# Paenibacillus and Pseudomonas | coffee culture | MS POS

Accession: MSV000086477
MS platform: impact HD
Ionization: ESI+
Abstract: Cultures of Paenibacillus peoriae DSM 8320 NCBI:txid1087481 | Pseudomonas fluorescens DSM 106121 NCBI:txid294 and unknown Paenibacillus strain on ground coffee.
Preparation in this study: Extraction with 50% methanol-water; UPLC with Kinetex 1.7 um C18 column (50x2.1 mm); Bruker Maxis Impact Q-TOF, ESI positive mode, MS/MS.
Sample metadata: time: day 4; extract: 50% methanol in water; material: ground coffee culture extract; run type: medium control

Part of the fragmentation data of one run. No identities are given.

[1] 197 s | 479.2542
strong (>30%): 110.028
medium (5-30%): 86.047 111.029 114.085 120.040 130.025 156.042 157.063 182.086 192.073 195.058 205.106 218.059 220.071 224.113 225.134 227.089 476.202 476.243 477.197 477.258 479.259

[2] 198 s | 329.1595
strong (>30%): 147.008 329.161
medium (5-30%): 123.003 137.022 148.039 161.026 174.059 178.056 239.085 253.100 268.077 270.093 282.091 284.111 293.137 310.091 312.111 312.147 313.135 314.120 327.120 327.155

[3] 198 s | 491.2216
strong (>30%): 147.008 293.135 311.148 329.160
medium (5-30%): 86.048 120.040 148.012 187.046 213.065 214.066 219.124 251.086 251.120 294.138 312.151 330.163 331.173 488.165 488.209 489.200 489.299 491.215

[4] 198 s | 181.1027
strong (>30%): 111.013 137.033 152.059
medium (5-30%): 97.031 98.931 105.025 109.032 110.005 123.016 125.032 138.041 139.050 151.051 153.065 166.075 181.103
weak (<5%): 72.029 79.004 92.999 94.018 124.019 165.060

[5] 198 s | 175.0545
strong (>30%): 130.027 131.025 132.030 145.041 146.050 147.057 148.039 160.039 175.056
medium (5-30%): 107.016 108.001 125.031 133.013 133.034 134.020 146.025 157.044 158.024 158.061 159.033 161.050 162.049

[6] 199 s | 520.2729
strong (>30%): 120.040 166.090 518.198
medium (5-30%): 80.984 86.049 110.028 121.042 136.038 150.056 152.070 163.006 165.069 180.072 195.060 197.100 242.126 243.110 261.106 276.114 408.202 517.204 517.232

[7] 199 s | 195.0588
strong (>30%): 138.029 195.059
medium (5-30%): 83.012 110.028 123.002 139.031
weak (<5%): 108.997

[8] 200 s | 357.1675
strong (>30%): 95.999 120.040 146.024 357.168
medium (5-30%): 86.049 103.010 121.043 137.022 147.028 162.059 165.033 166.054 174.059 190.057 192.035 197.101 207.085 220.071 282.096 310.093 355.121 355.156

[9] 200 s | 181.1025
strong (>30%): 111.012 137.033
medium (5-30%): 83.011 91.008 109.032 111.047 123.015 125.031 135.053 138.040 151.052 152.057 165.060 166.077 181.103
weak (<5%): 110.009 115.012 124.023 126.033 133.043 162.056 168.039

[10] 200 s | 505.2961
strong (>30%): 152.072 180.070 235.119 505.297
medium (5-30%): 70.012 80.984 86.048 95.998 120.040 141.030 158.083 195.059 217.072 233.142 245.069 253.168 262.094 263.117 366.261 406.221 502.205 503.207

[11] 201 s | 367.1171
strong (>30%): 163.006
medium (5-30%): 116.992 135.006 144.991 146.024 164.010 188.041 365.141
weak (<5%): 80.984 107.005 120.040 144.044 159.057 176.042 194.089 365.172

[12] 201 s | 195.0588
strong (>30%): 138.029 195.059
medium (5-30%): 83.011 110.028 123.002 139.032
weak (<5%): 108.996

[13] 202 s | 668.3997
strong (>30%): 86.048 312.103 397.198 425.195 538.284
medium (5-30%): 87.052 120.041 163.006 199.153 227.151 241.058 284.103 313.104 398.203 426.199 510.285 539.286 665.282 665.313 666.268 666.313
weak (<5%): 651.370

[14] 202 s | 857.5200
strong (>30%): 857.521
medium (5-30%): 854.330 854.391 855.347 855.435 855.500
weak (<5%): 86.048 110.027 120.040 163.006 183.117 205.067 223.082 318.128 452.249 534.235 539.280 561.328 613.332 744.426 745.423 854.275

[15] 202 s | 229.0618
strong (>30%): 164.073 183.050 214.037 227.092 229.063
medium (5-30%): 105.025 136.037 144.043 145.038 158.060 159.059 160.042 172.041 174.058 184.048 186.060 187.068 200.044 211.050 212.045 213.051 227.059

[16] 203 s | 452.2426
strong (>30%): 110.028
medium (5-30%): 80.984 86.048 111.032 156.043 159.058 183.118 195.060 197.101 222.078 227.090 271.124 363.188 449.209 450.188 450.225 452.240
weak (<5%): 150.056 155.058 163.006 209.075 211.117

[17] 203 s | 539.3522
strong (>30%): 86.048 296.143 381.239 409.236
medium (5-30%): 87.051 183.046 199.152 227.151 268.146 297.145 382.242 410.239
weak (<5%): 131.079 155.047 269.147 522.325 536.225 537.223 537.250

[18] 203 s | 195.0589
strong (>30%): 138.029 195.059
medium (5-30%): 83.011 110.028 123.002
weak (<5%): 108.997 139.032

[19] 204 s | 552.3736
strong (>30%): 183.119 211.118 229.131
medium (5-30%): 70.012 86.048 110.029 150.056 182.087 212.121 227.089 230.133 306.200 324.214 342.223 550.251 552.371
weak (<5%): 184.123 245.106 513.208 549.235 549.296 550.208

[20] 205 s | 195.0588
strong (>30%): 138.029 195.059
medium (5-30%): 83.011 110.028 123.002 139.031
weak (<5%): 108.996

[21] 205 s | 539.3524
strong (>30%): 86.048 296.143 381.239 409.236
medium (5-30%): 70.012 80.983 110.027 120.039 136.036 155.048 195.059 199.153 227.152 268.146 269.146 297.146 382.242 410.238 536.226 536.310 537.226 537.265

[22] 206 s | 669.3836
strong (>30%): 86.048 312.103 397.199 425.195
medium (5-30%): 157.100 199.153 227.151 241.060 245.164 284.106 313.106 398.201 426.198 510.288 538.285 539.289 666.283 667.310
weak (<5%): 120.041 163.005 229.129 246.165

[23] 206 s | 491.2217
strong (>30%): 147.008 219.123 311.146 329.160
medium (5-30%): 86.048 110.029 120.040 151.039 158.084 179.087 195.056 207.087 221.102 228.078 267.118 293.135 330.163 434.216 488.212 489.162 489.207 489.241

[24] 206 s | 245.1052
strong (>30%): 135.053 229.072 230.080 245.106
medium (5-30%): 121.034 147.057 159.057 160.042 162.024 174.060 176.038 187.059 198.062 200.077 201.074 202.058 213.076 215.057 226.061 228.078 243.050 243.090

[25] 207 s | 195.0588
strong (>30%): 138.029
medium (5-30%): 110.028 123.003 139.031 195.059
weak (<5%): 83.011 108.996

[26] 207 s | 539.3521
strong (>30%): 86.048 296.143 409.236
medium (5-30%): 120.039 137.023 155.046 170.121 177.026 195.060 197.099 199.152 268.144 297.146 349.197 381.239 382.243 410.242 536.228 536.326 537.186 537.226 537.327

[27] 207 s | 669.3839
strong (>30%): 86.048 312.102 397.199 425.195 538.284
medium (5-30%): 120.040 136.037 163.006 199.152 241.059 245.163 284.104 313.107 338.193 398.199 426.200 539.287 666.276 666.358 667.259 667.325 669.375

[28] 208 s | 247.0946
strong (>30%): 135.053 229.073 230.080 245.106
medium (5-30%): 121.036 145.032 146.025 159.053 161.049 162.056 173.075 174.056 175.052 176.041 187.058 188.040 190.058 201.075 202.090 204.055 213.077 215.055

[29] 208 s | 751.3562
strong (>30%): 751.361
medium (5-30%): 120.040 211.118 748.286 748.320 748.357 748.428 749.337 749.393
weak (<5%): 86.047 136.037 137.021 163.006 184.077 239.116 244.074 245.098 253.170 341.136 410.230 622.317 656.369

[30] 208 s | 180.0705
strong (>30%): 133.014 147.032 162.058
medium (5-30%): 109.007 111.013 115.012 118.023 119.031 122.019 125.031 133.040 134.020 135.052 136.038 137.037 138.041 146.025 148.037 151.054 160.040 178.056 180.070

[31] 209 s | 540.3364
strong (>30%): 86.048
medium (5-30%): 155.047 183.046 199.152 227.151 245.163 268.145 296.143 381.239 409.234
weak (<5%): 87.052 132.064 170.122 246.167 269.148 297.146 382.243 410.240

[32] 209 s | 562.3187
strong (>30%): 449.230 562.319
medium (5-30%): 336.139 403.221 450.234
weak (<5%): 86.048 110.027 120.041 163.007 207.087 223.044 227.090 245.091 290.128 317.143 318.126 337.140 431.219 448.245 451.236 559.251 560.236

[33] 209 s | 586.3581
strong (>30%): 183.119 211.118 217.107 229.130 245.105 358.200
medium (5-30%): 70.013 86.048 120.040 156.043 185.135 228.145 230.131 246.109 359.199 376.213 457.278 583.274 584.219 584.279 584.302 586.359

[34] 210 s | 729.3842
strong (>30%): 120.040 245.090
medium (5-30%): 86.048 110.028 136.038 163.006 201.094 213.132 233.141 246.096 247.088 261.140 272.142 314.190 372.180 726.311 726.349 727.308 727.345
weak (<5%): 147.011 368.141 385.234

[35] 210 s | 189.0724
strong (>30%): 118.023 121.034 145.040 146.048 189.073
medium (5-30%): 91.008 107.017 117.016 130.026 133.013 133.039 144.043 146.026 147.032 148.039 159.058 160.040 160.063 161.073 162.059 171.059 174.058

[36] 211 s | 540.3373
strong (>30%): 86.048
medium (5-30%): 155.047 199.152 227.152 245.164 268.145 296.143 297.145 381.240 409.234 538.201 538.254
weak (<5%): 87.052 120.039 132.064 165.032 183.047 195.059 246.167 269.147 410.236 537.219

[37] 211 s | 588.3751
strong (>30%): 217.108 229.130 245.106 358.200
medium (5-30%): 70.012 86.048 120.040 183.119 211.117 213.135 218.113 226.094 231.146 233.139 246.109 359.202 457.275 585.265 586.250 586.281 586.359 588.371

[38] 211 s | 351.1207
strong (>30%): 147.008
medium (5-30%): 80.983 119.008 120.039 137.022 148.012 248.116 280.113 294.100 306.100 325.140 334.121 335.119 349.137 349.179 351.125
weak (<5%): 91.006 188.043 217.074 251.087 290.093 334.089

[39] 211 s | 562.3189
strong (>30%): 207.085 245.091 449.230 562.318
medium (5-30%): 80.983 86.050 110.028 120.039 151.088 183.118 195.059 196.106 211.118 227.087 318.129 336.139 358.185 403.221 450.234 559.241 559.284 560.233

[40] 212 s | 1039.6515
strong (>30%): 510.326 680.438 793.525 906.609 1039.646
medium (5-30%): 310.197 393.238 409.272 484.304 492.312 511.331 581.369 591.384 609.400 610.396 681.436 694.455 794.527 907.619 1036.507 1037.408 1037.524

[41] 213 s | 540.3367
strong (>30%): 86.048
medium (5-30%): 120.041 183.047 199.152 227.151 245.164 268.146 296.143 381.238 409.235 538.210 538.255
weak (<5%): 87.050 132.064 136.038 155.047 195.058 197.099 200.043 255.092 297.147 537.211

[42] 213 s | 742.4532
strong (>30%): 155.047 183.119 211.118 324.214 441.300 512.281 625.374 742.456
medium (5-30%): 86.048 120.039 127.047 231.146 284.122 302.131 371.200 399.191 442.303 484.288 597.373 626.376 739.345 740.348

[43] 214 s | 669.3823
strong (>30%): 86.048 245.165 312.102 397.196 425.195 666.283 667.266 667.332
medium (5-30%): 110.028 120.039 163.008 183.117 227.079 284.103 313.108 398.202 426.198 538.284 666.223 666.401 667.386 669.376

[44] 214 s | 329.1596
strong (>30%): 329.160
medium (5-30%): 119.045 123.004 131.047 137.022 145.065 147.008 157.067 161.026 213.065 233.072 235.089 237.105 249.105 251.085 251.121 253.099 265.102 267.118 275.123 293.135 311.150

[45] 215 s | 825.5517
strong (>30%): 183.119 211.118 310.196 393.239 411.249 492.314 510.324 581.365 825.549
medium (5-30%): 86.048 201.093 282.163 412.257 482.296 511.329 563.353 582.366 676.440 694.452 822.399 822.439 823.374

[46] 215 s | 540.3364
strong (>30%): 86.048 245.163
medium (5-30%): 132.062 140.106 151.088 155.046 183.048 195.060 199.153 207.086 226.095 227.153 246.167 268.146 296.143 297.145 381.240 409.233 538.222 538.257
weak (<5%): 120.040 537.264

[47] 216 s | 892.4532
strong (>30%): 227.078 408.168 889.545
medium (5-30%): 86.048 120.039 136.038 199.080 228.081 293.096 311.107 372.181 390.155 407.183 409.170 457.276 485.271 521.255 562.320 889.412 890.417 890.464 890.552

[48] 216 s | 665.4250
strong (>30%): 86.048 338.193 423.288 451.284
medium (5-30%): 87.052 116.029 185.135 199.153 213.132 215.113 225.099 227.151 310.195 326.230 339.196 424.292 452.288 550.358 551.363 663.391
weak (<5%): 228.150 522.360

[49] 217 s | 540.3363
strong (>30%): 86.048 245.163
medium (5-30%): 87.051 114.085 140.107 155.047 183.045 195.060 199.152 207.086 226.094 227.114 227.151 246.167 268.145 296.142 297.146 381.237 409.233 538.230
weak (<5%): 255.092 537.238

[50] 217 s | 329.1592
strong (>30%): 137.021 161.026 329.160
medium (5-30%): 80.984 95.005 105.025 123.004 131.047 143.049 147.008 149.024 151.041 190.055 197.065 200.042 201.064 213.063 237.104 254.091 293.134 310.093 327.122

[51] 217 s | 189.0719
strong (>30%): 107.017 132.031 145.041 146.047 147.033 189.072
medium (5-30%): 120.004 121.036 130.025 131.021 133.014 133.037 134.021 144.044 146.023 147.055 148.039 159.058 160.042 161.073 162.057 187.057

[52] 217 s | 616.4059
strong (>30%): 98.051 215.128 245.142 273.139 386.234 616.405
medium (5-30%): 86.049 150.056 214.081 227.130 271.123 272.126 274.142 277.134 358.237 387.235 485.305 540.003 613.269 614.231 614.265 614.309

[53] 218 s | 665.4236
strong (>30%): 86.048 338.193 423.288 451.285
medium (5-30%): 116.028 120.039 166.089 185.135 194.088 199.153 213.134 215.113 229.129 310.196 326.231 339.197 424.295 452.291 550.359 569.331 663.286 663.387

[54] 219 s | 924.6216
strong (>30%): 310.196 510.324 609.397 680.436 793.525 924.622
medium (5-30%): 197.100 211.117 381.276 385.233 393.239 409.272 411.250 492.313 493.316 581.368 591.386 592.388 610.399 681.440 694.456 794.526

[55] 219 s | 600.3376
strong (>30%): 120.040
medium (5-30%): 86.048 116.029 121.043 197.100 229.130 233.141 344.182 372.180 373.180 597.225 598.254
weak (<5%): 70.013 87.052 195.058 225.099 257.105 259.122 289.133 457.275 485.267 597.302

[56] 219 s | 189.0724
strong (>30%): 145.040 146.048 147.054 189.073
medium (5-30%): 95.003 107.017 108.023 118.022 130.027 131.020 132.029 133.018 133.034 134.021 144.045 146.024 148.060 159.057 160.042 161.072 170.051 187.054

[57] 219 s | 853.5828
strong (>30%): 338.230 439.284 520.346 538.356 609.397 610.398 722.488 853.583
medium (5-30%): 98.050 181.139 211.155 237.137 239.151 339.231 421.272 440.286 521.348 539.359 723.487 850.419 850.476 851.412

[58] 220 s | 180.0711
strong (>30%): 147.032 162.058
medium (5-30%): 108.002 118.025 119.031 120.003 124.036 130.028 133.014 134.021 146.024 148.035 163.061 178.054 180.071
weak (<5%): 106.022 121.033 137.044 138.019 151.028 152.059 160.043

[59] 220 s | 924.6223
strong (>30%): 310.197 409.271 492.312 510.325 609.397 680.439 793.524 924.624
medium (5-30%): 197.100 211.118 272.139 311.199 393.239 411.251 511.328 581.367 591.387 592.389 610.401 681.440 694.453 794.529

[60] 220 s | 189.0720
strong (>30%): 145.040 146.047 189.072
medium (5-30%): 95.002 107.018 108.025 115.012 118.024 121.035 130.025 131.023 132.030 133.038 144.043 147.031 147.055 148.039 160.043 161.049 161.072 162.059 174.046
